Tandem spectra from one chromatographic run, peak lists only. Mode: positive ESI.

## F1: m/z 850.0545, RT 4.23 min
peak_mz   rel. int.
===================
808.005   1000
808.974   330
431.939   173
675.979   147
317.936   143
544.963   120
500.955   119
488.759   107
677.926   107
319.922   104
809.039   103
644.059   99
359.859   95
675.920   93
808.778   87
441.995   85
627.949   85
564.596   80
155.984   79
348.976   79
635.980   74
517.975   72
676.993   67
299.912   66
266.920   64
280.151   62
344.923   61
460.995   59
583.965   59
233.137   54
782.890   51
235.948   48
655.980   48
744.969   48
580.641   46
779.345   46

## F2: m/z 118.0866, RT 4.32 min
peak_mz   rel. int.
===================
118.085   1000
118.050   230
117.958   96

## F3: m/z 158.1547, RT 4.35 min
peak_mz   rel. int.
===================
158.154   1000
92.016    45

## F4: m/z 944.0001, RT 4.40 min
peak_mz   rel. int.
===================
943.997   1000
305.929   158
350.223   152
386.115   135
253.092   106
755.168   106
482.891   103
700.053   100
218.939   97
394.727   95
581.354   92
534.883   80
941.103   80
327.043   77
373.957   72
332.878   69
417.795   66
455.698   66
641.830   54
587.606   43
928.699   37
751.369   32

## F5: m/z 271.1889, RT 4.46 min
peak_mz   rel. int.
===================
271.189   1000
231.180   158
211.145   139
212.146   129
235.163   129
234.975   116
198.971   110
228.996   94
150.949   74

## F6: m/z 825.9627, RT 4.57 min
peak_mz   rel. int.
===================
825.968   1000
337.899   481
693.943   264
349.953   194
513.141   182
223.104   170
797.003   152
355.891   150
534.087   150
335.903   144
408.972   144
472.687   141
334.999   135
577.997   135
435.963   126
357.917   123
413.264   117
417.160   111
515.844   111
559.935   111
561.938   111
132.082   106
272.943   106
443.407   103
539.915   103
178.076   100
243.893   97
290.947   97
616.103   97
766.069   94
784.893   91
591.067   88
651.899   88
469.905   82
764.819   82
466.950   79

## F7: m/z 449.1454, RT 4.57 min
peak_mz   rel. int.
===================
337.016   1000
393.065   762
425.964   310
178.963   305
82.943    286
338.022   286
449.142   248
355.039   186
339.015   167
394.087   167
271.087   162
169.004   157
374.113   138
393.370   105
433.012   86
403.182   52

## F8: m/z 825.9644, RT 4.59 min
peak_mz   rel. int.
===================
825.972   1000
693.933   402
581.927   334
401.785   218
581.877   218
197.072   211
302.918   207
266.879   199
693.738   199
695.877   195
673.926   180
209.079   177
427.919   177
321.218   165
579.941   158
321.907   147
418.969   147
287.915   139
823.013   139
424.116   132
299.914   128
365.961   128
341.224   113
577.913   113
248.062   109
247.933   105
245.884   90
263.905   86
315.900   86
640.366   86
495.004   79
269.842   56
246.913   53

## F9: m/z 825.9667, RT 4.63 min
peak_mz   rel. int.
===================
825.969   1000
266.883   149
693.941   142
449.935   131
405.857   127
579.866   127
263.908   121
471.934   116
680.768   114
690.976   112
284.999   106
317.888   101
629.949   101
221.092   97
263.878   97
212.914   95
265.902   93
365.958   93
245.890   91
599.985   88
695.895   88
693.819   86
289.940   82
434.987   82
756.104   82
250.894   78
313.116   75
163.033   71
695.927   67
415.958   60
506.245   60
175.989   58
581.942   58
469.848   56
721.609   56
247.821   50

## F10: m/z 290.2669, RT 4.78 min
peak_mz   rel. int.
===================
290.267   1000
242.251   324
228.226   163
167.102   91
80.948    87
249.111   79
141.113   70
117.972   66
216.109   61
243.245   43
156.187   21

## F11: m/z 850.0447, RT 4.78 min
peak_mz   rel. int.
===================
808.004   1000
808.979   131
808.921   128
847.950   122
359.942   112
357.956   101
440.988   89
191.081   87
301.929   87
807.904   87
412.930   86
768.764   86
328.963   84
675.922   83
807.766   81
509.171   79
503.927   76
676.003   76
245.915   75
229.125   69
298.923   67
644.009   64
319.940   61
447.083   61
763.111   59
240.882   58
847.274   58
807.833   56
813.037   56
498.001   55
217.134   53
246.065   53
451.947   53
233.078   50
255.920   48
267.007   48

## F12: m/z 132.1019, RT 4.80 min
peak_mz   rel. int.
===================
132.102   1000
86.094    256

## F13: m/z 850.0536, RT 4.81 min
peak_mz   rel. int.
===================
808.008   1000
850.050   870
809.015   437
207.986   193
276.981   168
221.932   158
655.033   158
420.997   155
401.199   146
308.758   142
675.964   142
168.055   139
237.940   139
299.917   139
563.975   139
809.972   139
387.015   136
565.946   136
343.781   130
504.954   127
543.971   127
808.930   127
563.924   117
758.857   114
320.913   111
628.979   111
436.984   89
266.175   85
568.724   70
787.571   63
810.020   60

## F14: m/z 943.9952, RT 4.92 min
peak_mz   rel. int.
===================
943.995   1000
338.055   167
757.347   135
375.919   130
209.062   128
697.655   102
767.134   102
397.085   100
228.851   95
877.034   86
437.922   79
671.006   74
534.162   67
678.868   60
754.900   60
714.064   58
813.607   56
613.968   51
610.683   44
431.033   42
668.327   28
728.851   28

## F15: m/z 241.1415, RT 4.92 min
peak_mz   rel. int.
===================
241.143   1000
177.162   228
101.056   220
199.971   201
214.188   169
187.044   165
97.103    134
145.096   51

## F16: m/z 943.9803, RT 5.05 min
peak_mz   rel. int.
===================
573.331   1000
233.067   960
374.862   790
355.804   776
267.096   737
386.736   631
367.228   618
866.173   552
877.939   539
291.105   526
748.806   487
786.549   487
357.161   474
907.006   474
385.215   447
105.089   329
825.922   329
236.255   290
736.352   290
919.004   276
607.072   250
935.717   145

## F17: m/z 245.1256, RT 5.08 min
peak_mz   rel. int.
===================
151.104   1000
229.164   803
147.960   788
185.043   758
192.182   470

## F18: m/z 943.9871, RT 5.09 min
peak_mz   rel. int.
===================
943.995   1000
186.078   325
942.314   198
475.912   194
785.782   182
837.021   182
302.749   167
571.741   163
800.541   159
387.170   143
330.171   139
631.088   135
233.100   131
754.059   131
482.944   127
759.099   103
864.538   95
537.655   87
790.177   83
658.045   79
690.368   79
333.195   56
531.950   52
892.406   48

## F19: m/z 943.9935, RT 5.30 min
peak_mz   rel. int.
===================
944.000   1000
632.992   184
268.877   177
407.953   174
630.818   170
825.013   163
416.852   142
272.151   138
600.334   138
357.200   135
512.316   113
842.965   113
415.069   110
438.185   110
319.114   103
271.142   96
564.244   92
649.166   89
712.129   85
929.410   85
731.352   82
545.862   67
416.938   46
664.952   43

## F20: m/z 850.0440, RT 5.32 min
peak_mz   rel. int.
===================
808.002   1000
675.980   462
809.017   377
677.974   214
787.869   199
548.951   158
344.933   149
346.982   149
782.540   146
429.954   143
767.844   143
433.945   140
470.158   135
564.976   135
684.882   135
451.895   132
451.941   132
155.965   129
368.187   129
659.031   129
808.828   129
389.940   117
809.793   117
543.958   114
444.101   108
639.026   105
244.903   102
246.916   99
641.972   99
292.741   96
693.988   94
618.919   88
481.963   85
652.778   79
524.807   76
782.717   73

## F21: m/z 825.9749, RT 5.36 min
peak_mz   rel. int.
===================
581.932   1000
167.931   719
406.829   500
583.003   500
264.891   491
703.014   491
467.919   483
513.224   474
245.901   465
375.955   448
508.599   448
471.892   421
542.085   421
433.938   412
390.816   404
429.921   404
221.115   386
341.038   386
656.191   369
416.853   360
180.941   342
335.017   316
460.229   316
704.239   316
289.861   307
780.034   307
549.067   298
512.012   290
776.997   281
523.955   263
641.110   228
822.293   219
337.880   211
472.493   184
501.674   176
233.288   167

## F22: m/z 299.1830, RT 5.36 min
peak_mz   rel. int.
===================
299.182   1000
257.248   155
111.048   44
278.014   39
258.248   38
107.087   38
89.062    37
96.922    30
123.121   29
279.228   28
239.252   25
240.239   25
110.970   24
239.219   23
255.118   22
275.255   20
253.188   15
276.286   9

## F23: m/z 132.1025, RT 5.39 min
peak_mz   rel. int.
===================
132.105   1000
86.095    675
121.974   68
113.958   65

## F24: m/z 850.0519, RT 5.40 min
peak_mz   rel. int.
===================
808.011   1000
807.943   387
850.058   276
809.017   260
545.940   195
470.181   192
256.794   186
436.246   180
449.972   170
690.060   161
359.953   158
370.788   158
409.862   158
689.592   149
280.169   146
320.914   139
735.121   139
132.991   133
675.978   133
634.777   130
741.753   130
539.002   127
563.974   118
809.260   115
328.743   111
636.928   108
788.996   105
277.957   102
451.956   102
541.924   102
561.976   102
710.570   102
583.975   96
339.170   93
310.765   90
451.849   87

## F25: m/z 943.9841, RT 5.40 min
peak_mz   rel. int.
===================
240.104   1000
425.872   983
177.085   881
291.213   796
838.081   779
350.100   695
713.920   695
429.244   678
607.256   661
597.552   644
847.208   644
833.800   627
903.010   593
568.699   508
624.660   508
524.291   390
907.026   390
751.442   356
183.032   339
404.807   305
225.144   237

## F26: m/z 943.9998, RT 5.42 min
peak_mz   rel. int.
===================
943.997   1000
364.929   289
553.299   277
637.868   269
559.307   258
585.103   200
868.709   192
623.273   185
244.872   173
357.151   165
544.912   158
328.188   154
385.216   150
508.200   146
456.266   138
542.790   135
554.059   135
857.468   131
922.080   131
864.657   119
866.230   115
791.009   96
660.422   69
899.790   69
169.980   50

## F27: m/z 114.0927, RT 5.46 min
peak_mz   rel. int.
===================
114.093   1000
85.993    177

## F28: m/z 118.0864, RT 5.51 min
peak_mz   rel. int.
===================
118.084   1000
98.945    162

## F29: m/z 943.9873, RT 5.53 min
peak_mz   rel. int.
===================
385.199   1000
280.911   949
745.795   875
214.176   725
941.209   700
616.207   650
201.084   600
268.918   587
418.137   575
140.068   550
283.897   525
229.049   487
764.010   462
297.168   450
492.917   450
532.868   412
705.373   412
173.081   400
257.004   400
559.297   400
169.050   387
776.364   375
566.928   362
747.249   337
628.311   325
601.277   300
640.604   300
940.986   275
628.350   250
899.921   237
735.889   225
929.015   187

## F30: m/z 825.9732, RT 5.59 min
peak_mz   rel. int.
===================
421.955   1000
215.048   913
693.955   888
324.183   763
469.902   713
695.920   688
245.869   675
361.937   675
534.774   675
229.066   638
386.774   638
258.947   613
582.926   600
458.081   588
469.805   588
822.023   588
802.965   563
727.059   550
316.972   538
337.894   538
573.760   538
266.882   513
467.917   500
513.014   500
581.931   500
790.306   500
252.906   450
445.184   450
356.400   413
580.944   400
632.928   400
823.006   388
768.495   375
764.014   363
188.966   338
430.710   325

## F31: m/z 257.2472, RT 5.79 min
peak_mz   rel. int.
===================
257.245   1000
197.126   234
180.098   210
111.121   192
197.083   173
221.197   173
164.938   167
175.786   152
235.953   131
239.234   125
223.106   112
253.113   97
239.138   91

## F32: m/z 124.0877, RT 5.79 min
peak_mz   rel. int.
===================
124.088   1000
123.966   305
123.085   248

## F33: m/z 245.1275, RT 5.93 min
peak_mz   rel. int.
===================
245.125   1000
210.097   327
191.174   211
120.076   72

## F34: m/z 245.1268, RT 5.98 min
peak_mz   rel. int.
===================
245.127   1000
113.965   211
206.143   149

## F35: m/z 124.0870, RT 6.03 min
peak_mz   rel. int.
===================
124.087   1000
79.055    180

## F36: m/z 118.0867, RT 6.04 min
peak_mz   rel. int.
===================
118.085   1000
118.064   150

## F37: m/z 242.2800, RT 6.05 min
peak_mz   rel. int.
===================
122.106   1000
97.103    765
157.163   412

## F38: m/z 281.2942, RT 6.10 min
peak_mz   rel. int.
===================
281.294   1000
165.919   101
131.976   83
149.134   81
263.245   71
234.837   66
272.808   55

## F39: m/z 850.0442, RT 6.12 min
peak_mz   rel. int.
===================
808.000   1000
675.983   456
289.949   312
676.986   303
408.988   263
175.990   254
384.697   254
299.957   237
351.024   237
703.711   237
807.877   228
525.051   219
579.490   215
808.966   215
452.953   206
730.766   202
263.042   197
563.966   197
718.838   184
301.172   175
564.953   175
686.794   175
245.935   167
496.914   167
258.968   158
415.208   158
453.949   158
772.065   158
319.981   149
463.007   127
656.008   105
331.119   92
363.018   92
543.924   92
828.992   92
809.023   88

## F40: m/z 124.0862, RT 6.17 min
peak_mz   rel. int.
===================
124.087   1000
123.060   125
124.022   89
123.962   66

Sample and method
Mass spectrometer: maXis
Sample: run type: blank
Dataset: Staphylococcus healthy skin isolates
Repository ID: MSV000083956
